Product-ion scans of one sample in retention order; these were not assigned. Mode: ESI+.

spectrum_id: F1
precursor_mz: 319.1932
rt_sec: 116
productMz: [319.194, 217.083, 189.040, 257.108, 56.964, 281.152, 277.009, 277.157, 239.103, 151.100, 239.093, 259.014, 110.973, 236.077]
I: [999, 97, 79, 79, 56, 55, 41, 41, 35, 30, 29, 26, 26, 25]

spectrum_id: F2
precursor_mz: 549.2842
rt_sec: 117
productMz: [532.338, 473.265, 184.073, 531.367, 532.281, 327.290, 185.077, 490.243, 104.107, 59.063, 119.085, 146.982, 124.999]
I: [999, 878, 366, 144, 100, 80, 80, 56, 51, 42, 26, 23, 21]

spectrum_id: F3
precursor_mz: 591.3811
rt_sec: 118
productMz: [591.387, 570.459, 371.228, 511.280, 570.354, 553.432, 177.112, 133.087, 327.200]
I: [999, 491, 187, 83, 81, 35, 23, 22, 11]

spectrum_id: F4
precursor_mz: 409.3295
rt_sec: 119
productMz: [409.333, 151.075, 275.195, 265.178, 177.089, 392.288, 165.091, 149.024, 251.166, 150.025, 293.217, 195.128, 205.125, 307.226]
I: [999, 234, 219, 215, 197, 167, 166, 161, 151, 136, 136, 133, 113, 111]

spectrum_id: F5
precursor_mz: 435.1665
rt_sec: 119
productMz: [435.170, 229.002, 183.041, 165.030, 409.330, 379.103, 147.019, 379.117, 228.277, 159.022, 117.010, 165.092, 151.109, 135.017]
I: [999, 481, 291, 273, 120, 87, 69, 66, 65, 63, 62, 38, 28, 27]

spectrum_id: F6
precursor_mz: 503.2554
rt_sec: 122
productMz: [482.404, 482.362, 283.175, 465.376, 503.251, 447.193, 313.120, 177.112, 133.085, 184.073, 486.289, 444.261, 239.146, 257.057]
I: [999, 723, 649, 198, 135, 98, 68, 60, 59, 34, 25, 23, 22, 21]

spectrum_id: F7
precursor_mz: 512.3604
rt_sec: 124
productMz: [512.362, 184.073, 510.355, 492.345, 494.353, 185.076, 186.078, 104.107, 327.289, 125.000, 456.137, 105.110, 433.272, 327.205]
I: [999, 354, 337, 77, 63, 52, 42, 27, 26, 23, 16, 10, 9, 8]

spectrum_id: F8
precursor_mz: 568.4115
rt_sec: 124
productMz: [510.356, 512.360, 184.073, 568.411, 494.351, 492.345, 185.077, 512.202, 186.079]
I: [999, 839, 224, 101, 84, 60, 33, 25, 24]

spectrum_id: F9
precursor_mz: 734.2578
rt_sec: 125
productMz: [616.176, 510.356, 674.230, 512.362, 734.251, 184.072, 492.344, 568.407, 676.230, 568.335, 656.170, 557.168]
I: [999, 669, 189, 123, 103, 91, 53, 51, 49, 42, 39, 26]

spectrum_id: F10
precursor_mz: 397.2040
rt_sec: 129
productMz: [374.303, 119.085, 352.326, 397.206, 335.292, 133.075, 314.212, 161.142]
I: [999, 269, 204, 151, 89, 46, 24, 22]

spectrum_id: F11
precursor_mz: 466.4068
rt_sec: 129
productMz: [466.408, 239.149, 459.303, 443.335, 344.981, 133.087, 167.056, 421.353, 333.250, 151.094]
I: [999, 204, 171, 131, 115, 107, 46, 36, 32, 11]

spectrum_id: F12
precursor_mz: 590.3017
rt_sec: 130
productMz: [569.232, 531.274, 59.063, 102.129, 569.424, 119.086, 397.201, 531.167, 433.153, 411.183, 531.381, 60.066, 532.280, 588.446]
I: [999, 409, 347, 69, 52, 49, 45, 45, 34, 31, 30, 29, 26, 26]

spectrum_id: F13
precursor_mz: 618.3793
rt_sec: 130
productMz: [618.378, 590.333, 88.113, 569.231, 531.273, 531.389, 88.077, 569.414, 397.205]
I: [999, 629, 305, 148, 90, 16, 15, 14, 13]

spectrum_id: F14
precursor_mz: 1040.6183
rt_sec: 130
productMz: [510.356, 553.257, 618.378, 1040.625, 632.396, 509.382, 590.326, 618.182, 508.380, 492.349, 184.072, 533.283]
I: [999, 452, 194, 167, 163, 59, 50, 38, 36, 31, 28, 24]

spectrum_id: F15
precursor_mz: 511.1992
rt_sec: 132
productMz: [511.198, 455.136, 508.376, 184.073, 491.224, 379.097, 435.160, 473.148, 378.093, 493.348, 323.034, 185.077, 322.031]
I: [999, 327, 134, 41, 37, 24, 19, 18, 16, 11, 9, 7, 7]

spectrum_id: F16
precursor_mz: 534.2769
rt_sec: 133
productMz: [433.153, 511.197, 534.275, 455.134, 377.090, 511.357, 321.028, 489.216, 244.995, 478.209]
I: [999, 718, 549, 281, 180, 98, 76, 46, 44, 25]

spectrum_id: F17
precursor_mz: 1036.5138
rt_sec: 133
productMz: [553.256, 531.273, 548.300, 1036.512, 547.357, 397.200, 419.181, 546.353, 547.268, 119.085]
I: [999, 423, 194, 149, 30, 26, 24, 23, 21, 21]

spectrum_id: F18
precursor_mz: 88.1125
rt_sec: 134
productMz: [88.113, 70.067]
I: [999, 101]

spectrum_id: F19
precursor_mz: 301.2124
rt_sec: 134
productMz: [301.210, 274.272, 189.021, 239.209]
I: [999, 46, 46, 34]

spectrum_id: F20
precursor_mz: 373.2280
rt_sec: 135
productMz: [355.281, 263.237, 337.273, 245.224, 264.242, 338.277, 331.212, 246.230, 356.289, 161.130, 313.205, 175.148, 163.149, 96.087]
I: [999, 817, 800, 458, 399, 308, 206, 166, 164, 117, 99, 92, 82, 77]

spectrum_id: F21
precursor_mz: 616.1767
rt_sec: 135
productMz: [616.178, 546.354, 487.281, 341.305, 146.981, 557.164, 285.279, 498.147]
I: [999, 759, 570, 392, 110, 99, 21, 16]

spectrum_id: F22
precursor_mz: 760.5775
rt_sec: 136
productMz: [716.551, 760.578, 672.526, 503.307, 547.330, 459.280, 133.084, 672.422, 177.111, 616.186, 716.428, 699.525]
I: [999, 442, 227, 201, 72, 41, 40, 39, 34, 26, 22, 20]

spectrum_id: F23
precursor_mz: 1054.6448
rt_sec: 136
productMz: [524.372, 760.577, 716.552, 1054.643, 184.072, 672.521, 503.308, 547.330, 760.475, 522.711, 546.353, 506.362]
I: [999, 300, 291, 172, 111, 69, 59, 46, 43, 23, 21, 20]

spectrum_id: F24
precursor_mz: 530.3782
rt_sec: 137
productMz: [530.379, 522.354, 471.304, 184.073, 341.307, 504.347, 274.272, 347.311]
I: [999, 862, 233, 223, 130, 86, 33, 28]

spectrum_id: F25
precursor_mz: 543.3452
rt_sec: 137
productMz: [530.378, 522.357, 471.304, 341.307, 504.341, 184.073, 347.313, 274.272, 240.097]
I: [999, 412, 325, 184, 70, 54, 52, 27, 27]

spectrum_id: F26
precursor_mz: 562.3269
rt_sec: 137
productMz: [562.326, 531.272, 548.361, 503.254, 263.128, 548.304, 397.201, 489.286, 119.085, 411.178, 162.955, 133.064, 307.119, 522.351]
I: [999, 975, 280, 224, 129, 107, 85, 78, 57, 56, 52, 36, 30, 29]

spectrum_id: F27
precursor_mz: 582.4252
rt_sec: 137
productMz: [524.370, 184.073, 576.331, 531.274, 562.328, 582.426, 503.250, 397.203, 576.401, 263.129, 506.357, 548.358, 522.698, 548.304]
I: [999, 396, 341, 307, 230, 138, 79, 62, 39, 39, 33, 32, 26, 24]

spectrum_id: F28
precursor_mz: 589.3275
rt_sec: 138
productMz: [589.327, 524.370, 59.062, 184.073, 531.278, 576.336, 562.330, 582.425, 506.363, 576.377, 503.246, 548.357]
I: [999, 468, 182, 169, 108, 94, 59, 56, 22, 13, 11, 11]

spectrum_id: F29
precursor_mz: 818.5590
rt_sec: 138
productMz: [628.499, 818.558, 415.255, 589.430, 546.353, 133.086, 589.326, 611.476]
I: [999, 294, 240, 41, 30, 24, 23, 22]

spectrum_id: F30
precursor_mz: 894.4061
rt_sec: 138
productMz: [894.399, 656.169, 818.560, 628.499, 415.254, 638.157, 594.167, 562.325, 521.147, 589.330, 611.474, 582.172, 818.402, 546.351]
I: [999, 631, 554, 472, 97, 61, 60, 42, 31, 27, 24, 23, 22, 22]

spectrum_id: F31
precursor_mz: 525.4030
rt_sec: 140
productMz: [184.074, 507.366, 185.077, 104.108, 125.000, 342.309, 523.698, 105.111, 86.098]
I: [999, 332, 253, 128, 49, 44, 35, 32, 26]

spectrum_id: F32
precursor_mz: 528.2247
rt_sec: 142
productMz: [184.073, 186.078, 185.076, 525.374, 510.371, 524.367, 471.306, 187.080, 104.108, 472.307, 508.375, 526.376, 524.409, 509.373]
I: [999, 832, 620, 526, 504, 443, 249, 247, 161, 143, 111, 109, 98, 89]

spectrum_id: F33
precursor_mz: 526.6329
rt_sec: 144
productMz: [184.074, 508.368, 185.077, 186.078, 104.108, 506.360, 125.000, 524.372, 105.111, 341.305, 524.700, 86.097, 343.312]
I: [999, 414, 282, 181, 162, 84, 77, 61, 57, 54, 37, 31, 29]

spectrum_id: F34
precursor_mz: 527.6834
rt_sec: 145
productMz: [184.073, 185.076, 186.077, 509.369, 508.366, 104.107, 187.080, 105.111, 125.000, 524.374, 343.313, 507.362, 525.698, 342.309]
I: [999, 562, 526, 485, 219, 165, 91, 72, 70, 59, 56, 43, 40, 37]

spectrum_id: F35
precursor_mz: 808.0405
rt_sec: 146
productMz: [546.352, 524.370, 547.356, 487.279, 488.280, 506.362, 184.073, 525.370]
I: [999, 580, 236, 232, 125, 57, 47, 25]

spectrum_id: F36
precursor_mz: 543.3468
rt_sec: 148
productMz: [543.345, 501.377, 506.360, 104.107, 513.809, 341.304, 506.293, 477.230, 503.246, 240.097, 507.364, 184.073, 447.289, 86.097]
I: [999, 432, 206, 126, 56, 55, 45, 45, 22, 20, 19, 16, 14, 12]

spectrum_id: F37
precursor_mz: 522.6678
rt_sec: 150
productMz: [496.423, 283.177, 184.073, 496.341, 479.397, 177.113, 504.342, 133.087, 104.107, 125.001, 477.233]
I: [999, 569, 307, 189, 185, 61, 59, 40, 36, 36, 27]

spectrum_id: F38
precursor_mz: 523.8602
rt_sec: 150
productMz: [184.074, 506.363, 104.108, 341.307, 125.000, 86.098, 258.111, 447.289]
I: [999, 493, 223, 77, 65, 43, 33, 29]

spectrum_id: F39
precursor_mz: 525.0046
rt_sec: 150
productMz: [184.074, 507.367, 104.108, 185.077, 506.363, 125.000, 86.098, 105.111, 342.310, 341.307]
I: [999, 301, 180, 162, 107, 54, 32, 32, 31, 26]

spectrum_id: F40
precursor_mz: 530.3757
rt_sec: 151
productMz: [530.380, 525.376, 184.074, 471.306, 507.363, 185.077, 524.372, 342.310, 427.278, 125.000, 341.307, 104.108, 506.358, 179.029]
I: [999, 833, 636, 406, 190, 142, 130, 54, 47, 45, 45, 34, 29, 19]

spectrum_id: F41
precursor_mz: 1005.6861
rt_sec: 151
productMz: [524.372, 1005.688, 530.378, 471.307, 525.373]
I: [999, 332, 178, 106, 31]

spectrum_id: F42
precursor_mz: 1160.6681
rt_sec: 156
productMz: [524.372, 581.243, 525.180, 637.304, 1160.667, 393.086, 337.023, 469.116]
I: [999, 629, 306, 248, 141, 101, 93, 77]

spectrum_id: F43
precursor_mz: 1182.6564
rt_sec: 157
productMz: [546.353, 524.371, 1182.650, 1160.666, 487.281, 506.357, 581.241]
I: [999, 775, 640, 99, 44, 24, 20]

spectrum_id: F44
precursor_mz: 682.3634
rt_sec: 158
productMz: [682.365, 637.307, 659.287, 581.244, 525.181, 680.185, 393.087]
I: [999, 188, 114, 96, 22, 6, 5]

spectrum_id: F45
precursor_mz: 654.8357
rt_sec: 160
productMz: [638.310, 637.306, 581.244, 582.248, 525.182, 526.186, 393.089, 337.026, 469.120]
I: [999, 878, 720, 396, 231, 106, 83, 81, 47]

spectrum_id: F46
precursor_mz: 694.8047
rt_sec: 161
productMz: [675.260, 637.305, 59.063, 581.243, 579.533, 582.247, 638.310, 525.178, 675.447, 393.089, 693.136, 615.177, 526.188]
I: [999, 459, 418, 296, 160, 145, 104, 89, 71, 32, 27, 25, 21]

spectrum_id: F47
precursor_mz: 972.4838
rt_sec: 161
productMz: [637.305, 654.333, 638.313, 972.486, 581.244, 655.337, 582.248, 525.181]
I: [999, 323, 245, 184, 158, 72, 23, 23]

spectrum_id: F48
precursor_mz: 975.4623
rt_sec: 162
productMz: [637.306, 659.288, 638.310, 660.292, 975.465, 581.244, 654.332, 655.337, 582.246, 639.313, 972.985, 972.484, 525.180, 661.295]
I: [999, 481, 418, 243, 227, 218, 118, 62, 56, 54, 45, 44, 31, 21]

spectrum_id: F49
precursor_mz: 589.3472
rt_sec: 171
productMz: [531.273, 59.062, 576.333, 397.201, 263.127, 411.179, 119.085, 576.398, 133.064, 307.115]
I: [999, 653, 326, 123, 104, 55, 46, 29, 26, 25]

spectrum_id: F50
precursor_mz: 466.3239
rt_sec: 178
productMz: [466.329, 294.313, 383.327, 312.327, 239.148, 448.319, 436.354, 436.332, 391.297, 149.023, 294.335, 449.374, 167.034, 395.244]
I: [999, 422, 292, 186, 166, 150, 128, 85, 74, 72, 53, 52, 42, 39]

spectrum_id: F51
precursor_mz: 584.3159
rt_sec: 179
productMz: [584.316, 539.257, 159.079, 560.369, 539.389, 483.193, 501.299, 231.076, 560.129, 175.014, 560.424, 253.126, 131.085, 538.402]
I: [999, 959, 405, 328, 200, 184, 178, 86, 83, 82, 45, 42, 40, 28]

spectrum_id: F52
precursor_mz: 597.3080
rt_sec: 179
productMz: [597.309, 539.255, 584.315, 59.063, 560.368, 483.195, 455.135, 584.429, 159.080, 537.283, 584.216, 539.393, 231.082, 175.015]
I: [999, 549, 536, 143, 109, 107, 72, 61, 47, 41, 31, 31, 26, 26]

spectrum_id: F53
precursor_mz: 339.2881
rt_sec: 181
productMz: [339.287, 292.986, 237.031, 195.018, 177.005, 280.142, 219.050, 190.953, 142.084, 134.994, 84.083, 177.042, 102.134, 158.999]
I: [999, 442, 263, 257, 244, 234, 155, 151, 104, 102, 96, 93, 88, 88]

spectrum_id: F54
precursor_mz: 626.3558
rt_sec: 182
productMz: [626.359, 149.023, 391.287, 88.113, 609.416, 279.163, 433.393, 167.034, 433.362, 553.256, 539.269, 391.345, 191.072, 431.388]
I: [999, 555, 281, 237, 110, 76, 73, 64, 59, 48, 48, 47, 40, 36]

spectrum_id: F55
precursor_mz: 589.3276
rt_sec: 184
productMz: [589.326, 531.273, 59.063, 576.330, 263.129, 397.197, 411.179, 119.085, 307.116, 133.064]
I: [999, 831, 474, 236, 84, 80, 51, 40, 29, 21]

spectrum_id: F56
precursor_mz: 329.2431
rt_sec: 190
productMz: [329.243, 327.289, 327.079, 327.201, 271.269, 327.245, 137.026, 327.175, 310.225, 284.294, 175.010, 251.042, 71.085]
I: [999, 328, 177, 54, 49, 38, 25, 23, 22, 21, 17, 13, 7]

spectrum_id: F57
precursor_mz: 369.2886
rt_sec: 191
productMz: [327.289, 369.288, 345.299, 351.307, 253.252, 362.328, 271.261, 271.285]
I: [999, 964, 440, 233, 210, 84, 37, 28]

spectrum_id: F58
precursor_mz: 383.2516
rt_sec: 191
productMz: [369.288, 341.237, 359.248, 327.288, 383.253, 345.302, 351.308, 323.224, 362.329, 355.246, 253.253, 313.305, 377.252]
I: [999, 664, 545, 511, 470, 249, 175, 115, 80, 65, 60, 31, 23]

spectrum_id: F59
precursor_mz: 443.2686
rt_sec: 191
productMz: [341.235, 359.246, 149.023, 443.267, 383.249, 327.220, 345.232, 391.286, 383.332, 369.288, 401.259, 323.227, 327.288, 401.293]
I: [999, 655, 613, 343, 317, 287, 267, 211, 172, 132, 125, 123, 86, 86]

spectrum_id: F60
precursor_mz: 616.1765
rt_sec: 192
productMz: [616.178, 219.174, 597.403, 557.165, 580.372, 203.143, 574.385, 515.312]
I: [999, 922, 330, 94, 43, 42, 36, 21]

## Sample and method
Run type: pooled QC
Title: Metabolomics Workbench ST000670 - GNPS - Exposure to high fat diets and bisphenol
